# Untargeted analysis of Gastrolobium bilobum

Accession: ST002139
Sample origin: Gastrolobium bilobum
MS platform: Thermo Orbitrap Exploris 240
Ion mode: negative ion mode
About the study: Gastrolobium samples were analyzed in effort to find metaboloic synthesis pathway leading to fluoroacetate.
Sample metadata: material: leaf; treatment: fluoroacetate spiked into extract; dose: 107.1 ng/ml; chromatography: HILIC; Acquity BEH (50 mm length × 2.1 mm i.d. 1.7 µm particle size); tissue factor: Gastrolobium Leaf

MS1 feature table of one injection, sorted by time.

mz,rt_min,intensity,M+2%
348.8432,2.29,5.9e4,-
310.9561,2.29,4.7e4,-
566.7776,2.29,4.4e4,-
224.8035,2.29,7.6e4,-
305.8851,2.29,7.2e4,-
203.9367,2.29,6.1e4,-
226.8012,2.29,5.9e4,-
388.8757,2.29,4.9e4,-
496.9911,2.29,4.6e4,-
227.9368,2.30,3.0e5,-
173.0091,2.30,1.2e5,-
267.0358,2.30,6.5e4,-
368.8247,2.30,6.5e4,-
318.0134,2.30,4.4e4,-
233.9298,2.30,3.9e5,-
188.9415,2.30,1.7e5,-
115.0037,2.30,1.2e5,-
185.9474,2.30,9.6e4,-
466.8016,2.30,8.9e4,-
267.9528,2.30,7.2e4,-
198.9178,2.30,7.1e4,-
157.9314,2.30,6.9e4,-
209.0667,2.30,5.7e4,-
157.8719,2.30,5.0e4,-
390.8705,2.30,3.0e5,-
273.9423,2.30,1.9e5,-
249.9423,2.30,1.3e5,-
147.0299,2.30,1.3e5,-
294.8713,2.30,1.2e5,-
186.9341,2.30,8.0e4,-
408.8807,2.30,5.3e4,-
149.0455,2.30,4.5e4,-
252.9731,2.30,5.8e4,-
143.9520,2.30,5.5e4,-
488.7829,2.30,5.4e4,-
254.0517,2.31,3.3e5,-
362.8753,2.31,3.2e5,-
138.8602,2.31,9.9e4,-
161.0456,2.31,6.0e4,-
305.0491,2.31,1.7e5,-
68.9959,2.31,1.1e5,-
316.8533,2.31,8.8e4,-
227.0610,2.31,7.7e4,-
193.0603,2.31,5.5e4,-
360.8807,2.31,4.5e4,-
248.9218,2.31,1.1e5,-
254.0154,2.31,7.4e4,-
383.1195,2.31,7.6e4,-
246.9878,2.31,6.5e4,-
182.9776,2.32,1.1e5,-
264.8818,2.32,1.1e5,-
466.8018,2.32,4.6e4,-
299.9191,2.32,1.3e5,-
116.9286,2.32,4.5e4,-
212.8818,2.33,6.0e4,-
220.9623,2.33,4.7e4,-
227.0581,2.33,6.5e4,-
276.0336,2.33,5.5e4,-
242.8998,2.33,7.3e4,-
310.8875,2.33,4.9e4,-
217.9919,2.33,4.6e4,-
203.0198,2.33,1.3e5,-
68.9958,2.33,9.5e4,-
146.0347,2.33,5.3e4,-
259.0436,2.34,5.3e4,-
254.9264,2.34,5.2e4,-
128.9595,2.34,4.7e4,-
334.8699,2.34,4.5e4,-
146.9660,2.34,1.8e5,-
173.1045,2.34,7.0e4,-
160.8421,2.34,4.8e4,-
182.9734,2.34,4.4e4,-
68.9960,2.35,9.2e4,-
332.8693,2.35,7.1e4,-
326.9035,2.35,6.5e4,-
197.9631,2.35,5.5e4,-
258.9159,2.35,1.3e5,-
79.0176,2.35,4.7e4,-
266.8823,2.35,7.2e4,-
227.0577,2.35,6.6e4,-
182.9748,2.35,4.9e4,-
198.8948,2.36,8.8e4,-
100.9049,2.36,5.1e4,-
200.8903,2.36,4.6e4,-
102.9335,2.37,2.0e5,-
348.8207,2.37,5.0e4,-
330.8295,2.37,4.6e4,-
490.7850,2.37,1.5e5,-
130.9397,2.37,1.4e5,-
150.9345,2.37,1.3e5,-
209.9189,2.37,1.1e5,-
196.9219,2.37,9.1e4,-
359.8451,2.37,5.4e4,-
239.9032,2.37,5.1e4,-
335.8911,2.37,4.6e4,-
342.8548,2.37,5.4e5,28
338.8591,2.37,3.4e5,-
408.8461,2.37,1.1e5,-
357.8497,2.37,7.7e4,-
388.8416,2.37,7.1e4,-
